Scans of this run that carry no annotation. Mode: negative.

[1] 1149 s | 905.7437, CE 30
99.0674 -- 34
255.2328 -- 100
862.5782 -- 33

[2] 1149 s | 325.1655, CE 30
325.2384 -- 100
325.3115 -- 69
779.2432 -- 40
1356.5295 -- 46

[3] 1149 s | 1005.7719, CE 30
255.2334 -- 31
277.2191 -- 28
279.2324 -- 39
281.2513 -- 33
303.2337 -- 100
304.2387 -- 31
338.7936 -- 33
453.4539 -- 26
471.4283 -- 27
755.9857 -- 27
857.3113 -- 28
992.6134 -- 29
1005.7814 -- 74

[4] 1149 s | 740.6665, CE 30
81.1098 -- 20
152.9957 -- 29
173.9024 -- 23
683.6685 -- 100

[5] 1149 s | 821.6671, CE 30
141.0168 -- 100
142.0208 -- 10
213.7659 -- 3
264.2841 -- 4
613.0967 -- 3

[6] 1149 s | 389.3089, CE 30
59.0138 -- 100

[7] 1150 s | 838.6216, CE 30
97.0663 -- 3
100.9335 -- 100
101.9342 -- 3
158.9753 -- 64
159.0665 -- 4

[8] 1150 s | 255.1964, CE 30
255.1987 -- 6
255.2327 -- 100

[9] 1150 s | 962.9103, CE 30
122.9893 -- 4
225.0967 -- 4
254.2475 -- 5
283.2657 -- 8
678.6403 -- 100
679.6456 -- 13
733.1048 -- 5

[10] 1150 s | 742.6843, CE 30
253.2162 -- 7
254.2207 -- 5
281.2513 -- 8
282.2540 -- 5
396.3967 -- 6
397.3961 -- 4
438.4281 -- 7
439.4369 -- 11
440.4365 -- 10
450.4330 -- 4
451.4358 -- 8
452.4380 -- 7
646.6432 -- 10
680.6511 -- 10
681.6591 -- 16
682.6597 -- 100
683.6624 -- 4

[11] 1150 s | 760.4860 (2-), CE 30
152.9953 -- 24
277.2177 -- 10
279.2322 -- 51
279.2627 -- 5
281.2489 -- 8
303.2331 -- 100
303.2749 -- 7
304.2353 -- 18
305.2486 -- 62
305.2889 -- 7
306.2521 -- 9
396.1238 -- 4
439.2263 -- 16
441.2428 -- 11
678.6412 -- 17
811.7501 -- 4

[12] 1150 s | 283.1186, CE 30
59.0137 -- 100

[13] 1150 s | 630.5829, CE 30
236.2397 -- 16
264.2334 -- 26
442.9148 -- 12
529.6211 -- 11
590.0090 -- 12
590.1295 -- 13
630.5895 -- 100

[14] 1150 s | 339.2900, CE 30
339.1441 -- 22
339.2054 -- 17
339.2903 -- 100
409.5866 -- 16
434.7415 -- 20

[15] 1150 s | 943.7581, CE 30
98.5067 -- 83
112.8691 -- 83
131.4753 -- 90
272.7964 -- 100
439.3239 -- 92

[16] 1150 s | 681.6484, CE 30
241.2191 -- 2
242.2204 -- 1
253.2161 -- 10
254.2200 -- 7
255.2544 -- 2
281.2498 -- 3
282.2502 -- 2
366.3815 -- 2
367.3815 -- 3
368.3625 -- 2
394.4041 -- 2
395.3976 -- 6
396.3933 -- 6
408.3811 -- 2
410.4014 -- 5
411.4055 -- 5
412.3880 -- 1
413.3931 -- 2
414.3988 -- 2
420.4230 -- 1
421.4272 -- 3
422.4026 -- 2
423.4064 -- 4
436.4151 -- 2
437.4197 -- 5
438.4296 -- 14
439.4344 -- 17
450.4324 -- 7
451.4329 -- 12
454.4185 -- 2
455.4263 -- 2
483.4973 -- 1
633.6293 -- 5
645.6394 -- 8
663.6434 -- 5
681.6537 -- 100

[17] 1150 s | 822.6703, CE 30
141.0167 -- 100
173.0449 -- 21
480.2255 -- 11
574.4445 -- 11
615.3103 -- 11

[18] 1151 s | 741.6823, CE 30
253.2179 -- 10
254.2209 -- 6
281.2487 -- 5
395.3931 -- 5
396.3919 -- 5
410.4025 -- 3
411.4006 -- 4
423.4044 -- 4
437.4202 -- 3
438.4309 -- 8
439.4340 -- 13
450.4311 -- 8
451.4344 -- 13
645.6368 -- 8
663.6505 -- 4
680.6484 -- 10
681.6565 -- 100
682.6558 -- 6

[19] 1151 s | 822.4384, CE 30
141.0168 -- 100
156.8409 -- 7
159.6869 -- 8
173.0470 -- 11
326.6471 -- 8

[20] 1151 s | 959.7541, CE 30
123.9527 -- 86
168.0312 -- 90
281.2476 -- 99
420.4969 -- 100

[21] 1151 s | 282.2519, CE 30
54.3812 -- 5
59.9818 -- 6
61.4574 -- 7
282.2522 -- 100

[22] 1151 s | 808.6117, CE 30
100.9335 -- 100
114.0851 -- 6
129.0199 -- 21
129.0559 -- 11
158.9753 -- 60
297.0657 -- 7
693.8932 -- 7

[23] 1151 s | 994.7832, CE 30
177.9878 -- 14
234.9920 -- 11
250.7912 -- 13
267.2323 -- 76
279.2337 -- 55
280.2369 -- 13
281.2491 -- 54
283.2654 -- 37
303.2353 -- 21
710.6685 -- 73
994.7736 -- 100

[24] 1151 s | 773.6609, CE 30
89.0027 -- 7
152.9960 -- 19
190.0021 -- 7
303.2322 -- 75
304.2371 -- 22
305.2500 -- 36
306.2536 -- 9
312.2784 -- 7
711.6719 -- 11
712.6729 -- 27
713.6773 -- 100

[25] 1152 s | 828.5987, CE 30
135.9420 -- 8
140.0124 -- 10
148.9525 -- 69
267.2326 -- 100
281.2505 -- 15
295.2648 -- 24
353.3447 -- 13
381.3746 -- 33
488.7759 -- 10

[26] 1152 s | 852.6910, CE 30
141.0168 -- 100
173.0459 -- 31
264.3131 -- 6
409.8578 -- 7
571.7479 -- 6
584.7233 -- 6
710.6669 -- 21

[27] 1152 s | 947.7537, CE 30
156.7620 -- 98
306.9532 -- 100
387.7519 -- 86
799.3338 -- 95

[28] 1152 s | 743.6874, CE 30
131.8166 -- 31
152.9964 -- 55
264.4581 -- 32
295.5880 -- 33
683.6639 -- 100

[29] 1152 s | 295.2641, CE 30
71.0856 -- 20
146.0406 -- 22
146.0559 -- 22
248.1760 -- 19
295.2617 -- 100

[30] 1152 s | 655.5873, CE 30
191.8716 -- 100
221.0109 -- 82

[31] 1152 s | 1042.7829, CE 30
155.0457 -- 21
257.2278 -- 29
281.2481 -- 44
295.2668 -- 23
301.2172 -- 100
312.8430 -- 20
1042.7849 -- 38

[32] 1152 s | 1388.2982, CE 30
147.6530 -- 95
230.7696 -- 88
1032.1497 -- 100

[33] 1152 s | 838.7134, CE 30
97.0659 -- 7
100.9334 -- 100
101.9337 -- 4
158.9754 -- 75
159.9765 -- 6
230.0984 -- 3
399.4200 -- 3

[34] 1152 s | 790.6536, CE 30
106.4788 -- 75
115.2843 -- 59
141.0175 -- 100
197.5103 -- 61
273.2407 -- 64
630.0892 -- 65

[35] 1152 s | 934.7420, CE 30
141.0172 -- 61
283.2665 -- 29
678.6458 -- 100
695.9592 -- 19
860.7437 -- 23

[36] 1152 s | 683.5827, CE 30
298.3365 -- 80
364.3379 -- 79
546.5836 -- 100
623.6002 -- 87

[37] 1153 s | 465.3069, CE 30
59.0138 -- 100
61.9884 -- 8
173.0273 -- 7
405.2887 -- 25

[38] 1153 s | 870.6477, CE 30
100.9336 -- 100
158.9754 -- 83
159.0660 -- 6
193.1892 -- 5
380.1401 -- 7

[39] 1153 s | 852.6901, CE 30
140.0116 -- 4
196.0378 -- 3
279.1926 -- 4
279.2329 -- 100
280.2363 -- 56
395.3884 -- 23
396.3929 -- 27
593.4415 -- 4

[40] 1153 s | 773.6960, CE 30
152.9959 -- 25
204.9967 -- 5
303.2329 -- 100
304.2354 -- 25
305.2484 -- 93
306.2522 -- 22
398.3699 -- 6
441.2398 -- 7
675.1274 -- 6
712.6724 -- 17
713.6744 -- 51

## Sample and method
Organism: Caenorhabditis elegans
Acquired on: Thermo Orbitrap ID-X Tribrid
Medium: NGM plates with OP50, 51 mM NaCl
Method: negative mode lipidomics, C18
Time: day 1 adult
Material: whole worms (day 1 adults)
Genotype: wild type
Sample: sample source: C.Elegans tissue
Project: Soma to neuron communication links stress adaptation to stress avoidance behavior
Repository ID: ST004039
